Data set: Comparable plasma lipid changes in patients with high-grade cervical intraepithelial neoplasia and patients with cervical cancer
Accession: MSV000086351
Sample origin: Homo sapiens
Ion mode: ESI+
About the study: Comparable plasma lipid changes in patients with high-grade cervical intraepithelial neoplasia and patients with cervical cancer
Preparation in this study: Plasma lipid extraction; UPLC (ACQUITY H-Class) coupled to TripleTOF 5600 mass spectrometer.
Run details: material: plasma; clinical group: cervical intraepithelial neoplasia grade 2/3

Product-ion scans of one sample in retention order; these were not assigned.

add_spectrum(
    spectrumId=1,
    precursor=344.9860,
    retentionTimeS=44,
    m_z=[104.988, 204.971, 262.985, 263.019, 328.077, 344.986, 344.991],
    ab=[10, 10, 95, 15, 10, 100, 60]
)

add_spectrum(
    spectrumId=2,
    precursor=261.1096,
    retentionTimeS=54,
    m_z=[71.094, 104.998, 157.029, 158.990, 178.058, 200.964, 200.974, 202.966, 205.095, 205.202, 261.107],
    ab=[3, 3, 3, 3, 3, 5, 5, 3, 3, 3, 100]
)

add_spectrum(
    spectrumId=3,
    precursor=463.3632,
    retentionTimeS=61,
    m_z=[88.112, 430.082, 430.094, 446.104, 446.110, 446.116, 463.358, 463.367],
    ab=[9, 7, 9, 11, 11, 18, 100, 75]
)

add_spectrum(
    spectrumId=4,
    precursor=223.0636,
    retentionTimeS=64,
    m_z=[149.018, 162.928, 177.052, 207.029, 207.037, 223.061],
    ab=[12, 8, 8, 88, 61, 100]
)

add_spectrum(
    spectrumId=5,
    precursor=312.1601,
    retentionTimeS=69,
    m_z=[149.132, 227.067, 245.224, 263.230, 277.218, 289.131, 295.091, 295.193, 295.222, 295.256, 295.261, 312.160],
    ab=[28, 44, 28, 44, 28, 14, 14, 14, 14, 58, 100, 72]
)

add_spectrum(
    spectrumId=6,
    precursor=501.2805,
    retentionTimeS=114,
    m_z=[62.073, 158.104, 187.143, 330.117, 359.248, 360.258, 360.293, 374.978, 437.754, 439.094, 439.828, 483.256, 501.280, 501.286],
    ab=[5, 5, 5, 5, 5, 10, 5, 5, 5, 5, 5, 10, 80, 100]
)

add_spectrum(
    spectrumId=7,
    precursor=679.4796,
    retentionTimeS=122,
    m_z=[262.078, 356.775, 494.254, 564.760, 575.793, 596.980, 617.125, 617.199, 617.413, 618.031, 619.138, 662.470, 679.473, 679.484],
    ab=[4, 4, 4, 4, 4, 4, 4, 4, 4, 4, 4, 7, 46, 100]
)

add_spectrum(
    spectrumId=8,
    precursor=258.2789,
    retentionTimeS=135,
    m_z=[58.069, 58.890, 160.059, 165.047, 175.061, 187.122, 196.948, 199.109, 200.133, 214.878, 216.050, 216.127, 216.952, 258.281],
    ab=[5, 10, 5, 5, 5, 5, 5, 5, 5, 5, 5, 5, 15, 100]
)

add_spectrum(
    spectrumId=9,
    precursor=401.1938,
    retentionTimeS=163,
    m_z=[148.085, 240.221, 256.995, 268.170, 296.882, 315.893, 318.952, 319.191, 324.219, 339.051, 340.966, 341.118, 401.189, 401.197],
    ab=[4, 4, 4, 4, 4, 4, 4, 4, 4, 4, 4, 4, 87, 100]
)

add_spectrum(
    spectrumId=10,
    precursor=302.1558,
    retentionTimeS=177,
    m_z=[59.069, 102.089, 195.085, 198.918, 200.962, 201.172, 219.072],
    ab=[100, 100, 100, 100, 100, 100, 100]
)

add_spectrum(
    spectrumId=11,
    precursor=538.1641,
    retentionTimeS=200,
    m_z=[283.039, 437.210, 480.334, 505.109, 521.136, 521.307, 521.427, 529.361, 530.337, 538.165, 538.171],
    ab=[10, 10, 15, 10, 15, 5, 5, 5, 5, 100, 85]
)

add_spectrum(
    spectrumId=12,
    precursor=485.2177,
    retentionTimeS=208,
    m_z=[59.070, 423.898, 425.179, 435.162, 485.212, 485.218],
    ab=[5, 5, 5, 5, 100, 53]
)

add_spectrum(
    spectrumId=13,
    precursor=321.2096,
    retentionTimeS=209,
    m_z=[59.064, 84.080, 90.067, 149.025, 179.151, 208.112, 214.986, 216.919, 217.077, 233.154, 238.066, 243.164, 245.118, 321.209],
    ab=[5, 5, 5, 5, 5, 5, 5, 5, 5, 5, 5, 5, 5, 100]
)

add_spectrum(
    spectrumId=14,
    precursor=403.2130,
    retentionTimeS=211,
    m_z=[105.067, 145.115, 284.258, 321.179, 321.204, 340.886, 362.243, 403.209],
    ab=[5, 5, 5, 5, 5, 5, 10, 100]
)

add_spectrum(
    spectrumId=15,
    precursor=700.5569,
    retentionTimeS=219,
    m_z=[207.033, 683.522, 700.548, 700.556, 700.567],
    ab=[4, 7, 100, 100, 80]
)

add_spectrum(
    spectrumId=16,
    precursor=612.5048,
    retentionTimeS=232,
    m_z=[595.455, 612.500, 612.507],
    ab=[10, 75, 100]
)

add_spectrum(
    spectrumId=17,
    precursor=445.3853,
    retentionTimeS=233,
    m_z=[59.062, 59.066, 341.010, 429.079],
    ab=[100, 100, 76, 49]
)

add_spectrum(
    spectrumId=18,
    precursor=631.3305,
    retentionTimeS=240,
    m_z=[187.104, 487.283, 546.324, 546.337, 546.344, 614.316, 622.922, 631.322, 631.333],
    ab=[4, 8, 12, 17, 33, 8, 8, 100, 71]
)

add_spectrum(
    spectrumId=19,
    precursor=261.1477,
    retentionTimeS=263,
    m_z=[57.075, 59.060, 91.057, 105.033, 142.081, 149.022, 153.125, 157.021, 160.004, 172.950, 187.155, 199.167, 199.995, 200.972],
    ab=[32, 32, 32, 32, 32, 64, 32, 32, 32, 32, 32, 32, 32, 100]
)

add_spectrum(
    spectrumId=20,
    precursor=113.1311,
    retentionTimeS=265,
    m_z=[56.053, 67.051, 68.053, 69.033, 69.053, 70.066, 71.065, 79.058, 84.083, 84.089, 84.995, 85.071, 95.053],
    ab=[100, 100, 100, 100, 100, 100, 100, 100, 100, 100, 100, 100, 100]
)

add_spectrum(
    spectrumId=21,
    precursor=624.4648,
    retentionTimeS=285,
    m_z=[59.064, 165.086, 431.377, 431.383, 431.395, 432.860, 607.402, 624.464],
    ab=[11, 11, 40, 46, 40, 11, 11, 100]
)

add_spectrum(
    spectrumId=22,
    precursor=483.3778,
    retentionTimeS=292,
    m_z=[177.103, 243.157, 340.213, 353.214, 466.386, 474.842, 474.854, 474.867, 474.879, 483.374, 483.384],
    ab=[5, 5, 8, 5, 5, 11, 25, 27, 16, 100, 44]
)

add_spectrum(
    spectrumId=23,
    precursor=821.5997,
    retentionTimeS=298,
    m_z=[431.242, 471.105, 570.832, 715.855, 719.166, 733.801, 740.860, 741.910, 816.626, 821.588, 821.600, 821.608],
    ab=[5, 5, 5, 5, 5, 5, 5, 5, 16, 45, 100, 67]
)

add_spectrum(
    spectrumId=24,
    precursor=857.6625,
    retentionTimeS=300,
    m_z=[518.327, 857.658, 857.666],
    ab=[4, 100, 100]
)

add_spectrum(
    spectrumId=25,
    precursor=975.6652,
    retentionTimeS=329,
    m_z=[59.065, 914.395, 931.793, 975.659, 975.677],
    ab=[5, 5, 11, 100, 63]
)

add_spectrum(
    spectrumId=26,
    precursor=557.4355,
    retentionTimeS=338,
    m_z=[85.103, 89.060, 139.121, 317.122, 365.926, 404.279, 422.343, 428.995, 433.819, 436.761, 557.437],
    ab=[5, 5, 5, 5, 5, 5, 5, 5, 5, 5, 100]
)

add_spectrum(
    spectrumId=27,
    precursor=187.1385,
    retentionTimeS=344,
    m_z=[55.056, 60.082, 60.086, 87.043, 88.023, 88.026, 98.971, 101.105, 102.109, 104.996, 123.046, 125.107, 169.966, 187.141],
    ab=[20, 20, 39, 20, 39, 39, 20, 20, 20, 39, 20, 20, 61, 100]
)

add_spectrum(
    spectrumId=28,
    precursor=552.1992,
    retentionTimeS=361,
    m_z=[223.057, 371.103, 445.121, 535.441, 552.201],
    ab=[33, 67, 33, 100, 100]
)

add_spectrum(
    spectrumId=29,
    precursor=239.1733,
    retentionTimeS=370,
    m_z=[84.081, 89.059, 133.085, 133.088, 133.098, 154.090, 177.110, 195.126, 197.094, 221.158, 222.157],
    ab=[39, 100, 80, 100, 61, 39, 39, 39, 39, 39, 20]
)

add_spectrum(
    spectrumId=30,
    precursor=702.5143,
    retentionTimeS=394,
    m_z=[89.060, 184.073, 399.838, 528.277, 538.779, 554.902, 578.781, 578.828, 605.132, 614.734, 619.413, 620.852, 702.507, 702.515],
    ab=[5, 5, 5, 5, 5, 5, 5, 5, 5, 5, 5, 5, 100, 69]
)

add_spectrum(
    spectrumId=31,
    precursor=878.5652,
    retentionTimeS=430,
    m_z=[209.126, 804.564, 878.557, 878.570],
    ab=[7, 14, 71, 100]
)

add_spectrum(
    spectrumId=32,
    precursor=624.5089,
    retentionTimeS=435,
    m_z=[240.157, 564.219, 564.273, 564.780, 566.884, 580.188, 581.131, 607.204, 624.504, 624.511, 624.518],
    ab=[4, 4, 4, 4, 4, 4, 4, 4, 83, 73, 100]
)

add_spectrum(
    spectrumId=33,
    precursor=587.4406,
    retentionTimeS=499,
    m_z=[59.070, 156.179, 411.364, 420.912, 463.938, 474.331, 475.304, 483.262, 494.320, 504.265, 531.369, 531.401, 587.435, 587.446],
    ab=[5, 5, 5, 5, 5, 5, 5, 5, 5, 5, 14, 9, 38, 100]
)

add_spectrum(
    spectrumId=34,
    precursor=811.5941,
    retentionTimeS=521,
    m_z=[184.075, 753.548, 805.758, 806.540, 806.548, 806.556, 806.568, 806.584, 806.600, 811.596, 811.604],
    ab=[6, 10, 7, 20, 30, 80, 100, 30, 13, 53, 50]
)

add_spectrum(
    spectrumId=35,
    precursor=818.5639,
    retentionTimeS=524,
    m_z=[806.572, 807.556, 807.576, 807.592, 808.552, 808.568, 808.576, 808.596, 818.562, 818.570],
    ab=[45, 40, 50, 25, 20, 25, 20, 20, 80, 100]
)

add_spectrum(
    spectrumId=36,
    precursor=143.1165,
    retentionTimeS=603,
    m_z=[59.063, 82.997, 84.080, 101.009, 101.012, 101.107, 101.111, 102.092, 143.117, 143.120],
    ab=[5, 11, 17, 22, 22, 17, 17, 17, 100, 89]
)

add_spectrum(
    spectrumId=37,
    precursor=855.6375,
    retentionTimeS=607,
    m_z=[796.600, 797.565, 797.573, 797.589, 797.597, 797.605, 855.633, 855.641],
    ab=[8, 47, 34, 51, 39, 39, 100, 66]
)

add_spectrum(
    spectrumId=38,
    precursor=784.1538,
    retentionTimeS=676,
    m_z=[184.075],
    ab=[100]
)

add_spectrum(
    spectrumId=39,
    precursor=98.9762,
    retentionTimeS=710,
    m_z=[54.987, 54.996, 55.000, 55.065, 56.964, 58.080, 80.976, 98.974, 98.978],
    ab=[11, 7, 2, 2, 2, 2, 4, 100, 51]
)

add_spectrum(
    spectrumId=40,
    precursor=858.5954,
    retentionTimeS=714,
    m_z=[800.597, 800.605, 800.613, 800.621, 858.591, 858.599],
    ab=[21, 26, 36, 31, 73, 100]
)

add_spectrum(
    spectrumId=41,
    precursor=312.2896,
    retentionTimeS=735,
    m_z=[239.199, 245.222, 263.225, 263.230, 263.234, 263.244, 295.239, 295.261, 295.270, 312.292],
    ab=[11, 11, 11, 17, 22, 17, 11, 38, 22, 100]
)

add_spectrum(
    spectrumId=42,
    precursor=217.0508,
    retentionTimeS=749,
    m_z=[98.980, 111.119, 155.068, 158.008, 158.015, 173.080, 175.990, 199.167, 217.052],
    ab=[33, 16, 16, 58, 100, 16, 16, 16, 33]
)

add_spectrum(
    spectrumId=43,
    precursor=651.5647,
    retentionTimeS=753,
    m_z=[59.062, 227.835, 464.819, 548.973, 563.938, 569.221, 589.760, 591.443, 607.964, 649.544, 651.558, 651.565, 651.572],
    ab=[25, 6, 6, 6, 6, 6, 6, 6, 6, 6, 100, 94, 100]
)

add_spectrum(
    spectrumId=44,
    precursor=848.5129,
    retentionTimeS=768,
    m_z=[790.602, 848.511],
    ab=[44, 100]
)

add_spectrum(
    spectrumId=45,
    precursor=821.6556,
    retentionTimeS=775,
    m_z=[762.595, 763.583, 763.591, 763.598, 763.614, 763.626, 821.644, 821.656, 821.665],
    ab=[10, 70, 55, 40, 65, 34, 66, 71, 100]
)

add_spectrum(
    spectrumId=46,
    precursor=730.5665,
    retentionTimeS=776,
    m_z=[133.083, 177.120, 393.290, 394.297, 415.032, 589.551, 725.121, 730.565, 730.576],
    ab=[3, 3, 11, 3, 3, 7, 3, 100, 71]
)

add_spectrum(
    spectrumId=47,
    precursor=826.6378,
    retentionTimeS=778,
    m_z=[811.658, 811.666, 826.637, 826.645],
    ab=[43, 37, 100, 66]
)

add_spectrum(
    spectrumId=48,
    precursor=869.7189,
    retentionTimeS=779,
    m_z=[811.636, 811.656, 811.676, 811.689, 811.705, 869.721, 869.730],
    ab=[57, 97, 100, 52, 19, 90, 62]
)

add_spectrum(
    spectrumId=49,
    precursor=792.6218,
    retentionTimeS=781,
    m_z=[184.069, 734.591, 792.614, 792.621, 792.629],
    ab=[5, 15, 96, 100, 95]
)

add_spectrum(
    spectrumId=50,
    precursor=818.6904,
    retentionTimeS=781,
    m_z=[760.600, 760.624, 760.635, 760.655, 760.674, 818.684, 818.692, 818.700],
    ab=[17, 100, 80, 50, 21, 59, 76, 46]
)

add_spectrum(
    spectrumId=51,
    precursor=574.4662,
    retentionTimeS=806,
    m_z=[59.060, 279.162, 427.417, 574.465, 574.472],
    ab=[13, 6, 3, 100, 87]
)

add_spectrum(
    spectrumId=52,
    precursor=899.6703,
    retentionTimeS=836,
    m_z=[537.408, 899.667, 899.676],
    ab=[3, 100, 51]
)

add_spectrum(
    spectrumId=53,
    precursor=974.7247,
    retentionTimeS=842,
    m_z=[632.641, 650.635, 914.591, 944.086, 944.625, 956.692, 956.731, 974.711, 974.719, 974.737],
    ab=[10, 10, 10, 10, 10, 16, 16, 52, 68, 100]
)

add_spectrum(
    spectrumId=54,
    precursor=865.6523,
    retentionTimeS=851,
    m_z=[810.635, 827.680, 827.732, 835.654, 836.659, 837.681, 865.644, 865.656],
    ab=[8, 8, 12, 8, 16, 8, 56, 100]
)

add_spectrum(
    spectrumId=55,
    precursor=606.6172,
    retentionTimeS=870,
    m_z=[59.064, 588.617, 604.741, 606.612, 606.626],
    ab=[4, 8, 8, 74, 100]
)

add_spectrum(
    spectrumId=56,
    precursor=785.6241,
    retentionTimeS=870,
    m_z=[449.364, 785.623, 785.635],
    ab=[8, 79, 100]
)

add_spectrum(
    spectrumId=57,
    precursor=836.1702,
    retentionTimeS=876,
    m_z=[834.661, 836.164, 836.180],
    ab=[9, 100, 86]
)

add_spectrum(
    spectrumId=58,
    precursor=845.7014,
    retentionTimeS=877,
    m_z=[184.077, 828.691, 837.660, 837.692, 845.690, 845.698],
    ab=[18, 18, 27, 27, 83, 100]
)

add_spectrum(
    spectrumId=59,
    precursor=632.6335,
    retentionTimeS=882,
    m_z=[614.618, 632.626, 632.634],
    ab=[5, 100, 71]
)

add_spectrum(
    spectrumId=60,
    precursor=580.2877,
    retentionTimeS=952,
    m_z=[301.133, 301.140, 301.145, 301.155, 302.136, 302.146, 302.154, 580.280, 580.287, 580.293],
    ab=[40, 53, 53, 20, 50, 69, 30, 57, 67, 100]
)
